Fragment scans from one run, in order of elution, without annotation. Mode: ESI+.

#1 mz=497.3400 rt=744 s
<masses>184.144 185.115 258.213 479.441</masses>
<heights>96 9 1 100</heights>

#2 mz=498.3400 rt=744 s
<masses>184.089 185.083 186.083 478.439 479.426 480.368 481.092</masses>
<heights>39 14 6 3 100 72 3</heights>

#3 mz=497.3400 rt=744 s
<masses>184.071 185.055 478.500 479.346 479.978</masses>
<heights>31 3 100 34 2</heights>

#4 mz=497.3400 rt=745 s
<masses>184.117 185.124 478.661 479.407</masses>
<heights>24 2 100 23</heights>

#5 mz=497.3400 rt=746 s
<masses>184.076 185.093 478.557 479.341 479.946</masses>
<heights>25 2 100 32 1</heights>

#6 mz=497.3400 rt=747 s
<masses>184.096 185.089 478.394 479.340 479.951</masses>
<heights>43 4 100 59 3</heights>

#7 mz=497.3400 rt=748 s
<masses>184.068 185.029 478.518 479.316 479.954</masses>
<heights>26 3 100 29 1</heights>

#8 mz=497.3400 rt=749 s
<masses>184.127 185.093 478.487 479.452</masses>
<heights>54 7 100 98</heights>

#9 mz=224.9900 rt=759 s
<masses>165.112 167.034 168.171 169.040 179.145 180.120 181.009 182.088 183.074 193.167 194.990 196.138 196.983 197.949 207.239 209.101 210.081 211.070 215.010</masses>
<heights>2 13 69 1 3 6 44 3 2 8 18 2 100 3 3 2 5 3 1</heights>

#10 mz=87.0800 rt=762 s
<masses>55.058 57.068 59.089</masses>
<heights>100 10 1</heights>

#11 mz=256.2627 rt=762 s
<masses>93.116 99.138 103.004 107.148 109.136 111.149 114.152 137.164 144.191 153.154 158.198 172.188 177.220 186.222 200.243 211.184 212.263 213.172 219.249 225.285 226.206 227.235 237.277 238.279 239.286 241.112</masses>
<heights>30 4 4 29 22 27 26 6 88 6 95 75 4 100 83 6 10 12 10 12 31 9 8 20 9 24</heights>

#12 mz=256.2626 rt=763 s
<masses>81.096 86.101 99.079 107.119 125.167 139.154 144.156 149.179 153.202 172.225 199.135 213.261 214.269 219.227 225.138 226.250 227.098 236.272 237.286 241.267</masses>
<heights>28 28 9 28 22 9 94 29 9 100 4 10 65 10 16 21 5 3 11 13</heights>

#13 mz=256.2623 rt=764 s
<masses>81.050 85.077 88.086 93.098 95.110 97.081 100.111 102.106 107.144 109.149 111.046 114.102 116.124 121.118 125.163 135.132 139.123 144.126 158.118 163.138 172.135 186.193 200.159 214.183 219.257 228.277 238.216 241.200</masses>
<heights>5 7 98 4 7 8 9 100 6 3 5 4 44 4 4 5 3 17 17 2 15 17 14 8 3 2 3 2</heights>

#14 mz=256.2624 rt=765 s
<masses>74.106 86.098 88.097 93.091 95.117 97.079 99.041 100.123 102.132 107.135 111.094 116.146 121.126 125.098 130.128 142.134 144.158 149.112 153.201 158.197 163.154 172.219 186.173 200.195 214.267 226.254 237.253 239.211</masses>
<heights>4 3 96 6 7 10 1 9 100 6 5 40 6 3 21 1 18 3 1 14 2 17 16 13 9 1 1 1</heights>

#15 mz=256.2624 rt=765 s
<masses>79.073 85.108 88.091 93.082 95.075 97.130 100.100 102.091 107.140 111.144 114.128 116.117 125.072 130.125 144.134 149.100 158.130 163.103 172.177 181.232 186.149 199.242 200.237 214.222 219.279 225.195 226.156 241.119</masses>
<heights>1 8 100 6 4 8 8 88 4 5 3 46 3 21 14 3 12 2 13 1 16 1 12 9 3 2 1 1</heights>

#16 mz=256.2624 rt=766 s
<masses>81.083 83.107 85.110 88.111 95.124 97.109 100.098 102.137 103.129 107.122 111.124 114.117 116.111 121.146 125.138 130.166 135.137 139.173 144.178 149.173 158.176 163.155 172.160 186.181 200.196 214.257 228.290 241.278</masses>
<heights>6 11 6 99 6 11 8 100 2 5 6 4 44 5 3 20 4 2 16 2 18 2 17 19 13 11 3 2</heights>

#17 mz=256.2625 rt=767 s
<masses>74.053 88.108 100.119 102.134 107.101 114.076 116.116 128.139 130.122 135.166 149.198 163.195 170.160 172.223 186.211 200.216 212.139 213.262 214.217 219.273 225.247 226.273 228.278 237.159 238.270 239.222 241.225 242.231</masses>
<heights>5 100 8 98 4 3 39 2 17 5 6 2 1 17 21 15 1 3 11 3 1 3 2 1 4 1 3 1</heights>

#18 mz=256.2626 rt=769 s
<masses>74.045 88.093 95.132 97.118 102.105 107.092 109.116 111.145 114.153 116.128 121.105 125.075 130.149 135.168 139.093 144.137 149.188 158.150 172.133 177.147 186.146 200.162 213.198 214.235 225.164 226.172 228.226 241.212</masses>
<heights>7 100 7 10 97 4 4 6 4 44 6 4 21 5 4 18 3 15 15 2 16 13 3 8 4 4 4 4</heights>

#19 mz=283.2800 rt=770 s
<masses>95.116 109.148 111.119 114.100 121.116 123.121 125.122 128.119 135.139 136.143 137.140 142.130 149.148 150.127 151.156 163.162 164.155 177.181 178.161 184.137 185.182 192.128 212.196 227.210 247.285 248.283 265.300 266.301</masses>
<heights>6 5 6 4 3 4 4 4 6 3 3 4 6 5 3 5 5 4 5 3 3 4 3 4 30 78 38 100</heights>

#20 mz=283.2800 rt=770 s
<masses>114.151 121.161 125.099 128.162 135.171 136.155 137.172 139.161 149.160 150.137 152.141 156.167 163.194 164.205 166.197 170.184 171.168 177.178 178.191 182.211 184.212 185.225 191.147 192.212 198.179 212.225 213.233 248.315</masses>
<heights>6 4 3 5 8 5 5 4 8 7 3 4 7 7 3 3 4 5 6 3 5 3 4 6 4 4 5 100</heights>

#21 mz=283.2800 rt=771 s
<masses>121.147 122.137 123.153 142.172 149.189 150.182 156.192 157.178 163.190 164.199 165.206 166.215 167.196 168.199 170.173 192.181 199.217 212.260 224.263 240.205</masses>
<heights>48 24 47 51 89 79 53 26 100 80 31 40 31 28 44 47 43 51 35 23</heights>

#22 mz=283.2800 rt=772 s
<masses>111.145 121.139 125.164 128.131 136.161 139.152 142.177 149.183 156.203 163.190 164.189 165.210 166.180 170.211 171.198 177.187 178.201 182.213 184.204 191.197 192.167 198.199 199.200 212.229 213.264 226.252 227.281 240.253</masses>
<heights>70 49 40 49 62 45 56 100 35 91 79 37 39 46 37 50 52 36 47 44 61 42 44 49 50 34 57 35</heights>

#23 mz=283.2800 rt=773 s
<masses>121.149 125.112 135.146 136.167 137.156 138.137 139.114 140.177 149.167 150.174 152.159 157.155 163.188 164.157 165.186 167.166 170.188 171.163 177.230 185.213 191.186 192.198 196.187 198.178 199.174 210.247 212.209 265.330</masses>
<heights>10 12 18 15 11 7 8 7 22 21 8 7 20 17 11 8 9 10 12 11 12 13 9 9 8 7 9 100</heights>

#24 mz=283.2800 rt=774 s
<masses>95.114 121.133 123.157 126.138 137.167 138.160 139.159 142.160 149.159 150.153 151.166 152.183 156.189 163.194 164.196 167.203 168.172 170.194 177.207 178.193 184.193 191.141 192.175 196.247 212.230 213.256 227.279 266.332</masses>
<heights>4 2 3 2 2 2 2 2 5 5 2 3 3 4 5 2 2 3 3 5 2 2 4 2 2 4 3 100</heights>

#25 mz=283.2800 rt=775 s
<masses>95.134 96.118 109.141 112.141 114.132 121.145 128.113 135.150 136.164 139.136 142.158 149.154 150.161 152.186 153.166 156.175 163.180 164.151 170.176 171.187 177.178 178.170 184.235 191.165 199.213 213.243 227.257 248.313</masses>
<heights>6 3 4 3 4 3 4 5 4 3 3 5 7 3 3 3 5 5 3 3 3 5 4 3 4 3 6 100</heights>

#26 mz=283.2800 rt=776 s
<masses>97.121 112.147 125.147 128.162 129.131 135.163 138.170 143.149 149.170 150.148 151.170 154.137 156.172 165.197 168.199 170.186 177.193 178.215 182.199 184.213 185.171 191.210 192.145 196.241 199.214 213.262 248.315 266.329</masses>
<heights>3 2 2 3 2 5 2 2 5 5 2 2 3 2 1 3 3 4 2 3 3 2 4 2 3 3 76 100</heights>

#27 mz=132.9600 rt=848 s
<masses>72.094 87.053 88.116 88.983 89.995 91.063 101.045 102.073 103.124 105.094 115.138 119.070</masses>
<heights>1 13 6 100 3 3 67 2 2 11 2 2</heights>

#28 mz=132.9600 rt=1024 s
<masses>86.104 87.012 88.036 89.009 90.031 91.031 101.021 105.089 115.078 119.063</masses>
<heights>4 10 2 100 3 1 22 5 2 1</heights>

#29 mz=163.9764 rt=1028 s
<masses>103.958 105.090 114.095 117.982 119.079 120.082 130.995 131.974 133.051 133.975 135.056 136.060 150.006</masses>
<heights>2 1 1 18 2 1 2 100 3 45 3 3 2</heights>

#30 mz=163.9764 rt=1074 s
<masses>104.133 105.132 114.020 118.036 119.065 120.148 131.960 133.042 133.986 135.069 136.065 146.162 150.021</masses>
<heights>2 1 1 19 2 1 100 3 50 4 3 1 2</heights>

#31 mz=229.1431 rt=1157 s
<masses>111.147 129.101 141.089 147.091 159.131 182.974 185.009 193.129 197.083 199.095 201.156 211.159</masses>
<heights>6 38 5 43 1 2 1 12 4 1 1 100</heights>

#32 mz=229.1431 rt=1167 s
<masses>111.131 129.100 141.147 147.111 183.050 185.128 193.163 197.047 199.067 201.148 211.122</masses>
<heights>7 42 4 47 1 2 12 5 1 2 100</heights>

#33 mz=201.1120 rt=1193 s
<masses>101.093 111.051 129.093 147.063 153.096 155.108 157.082 159.115 165.185 168.997 171.053 173.024 183.075 187.006</masses>
<heights>4 30 95 9 2 3 2 1 2 15 1 5 100 1</heights>

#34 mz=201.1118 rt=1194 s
<masses>101.099 111.049 127.157 129.060 145.047 147.048 153.019 154.988 156.961 159.119 165.178 168.997 171.024 173.070 183.099 186.974</masses>
<heights>4 29 1 96 2 7 2 3 2 1 2 15 1 5 100 1</heights>

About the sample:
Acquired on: LTQ Orbitrap Velos (Thermo Scientific)
Sample: run type: pooled QC
Study: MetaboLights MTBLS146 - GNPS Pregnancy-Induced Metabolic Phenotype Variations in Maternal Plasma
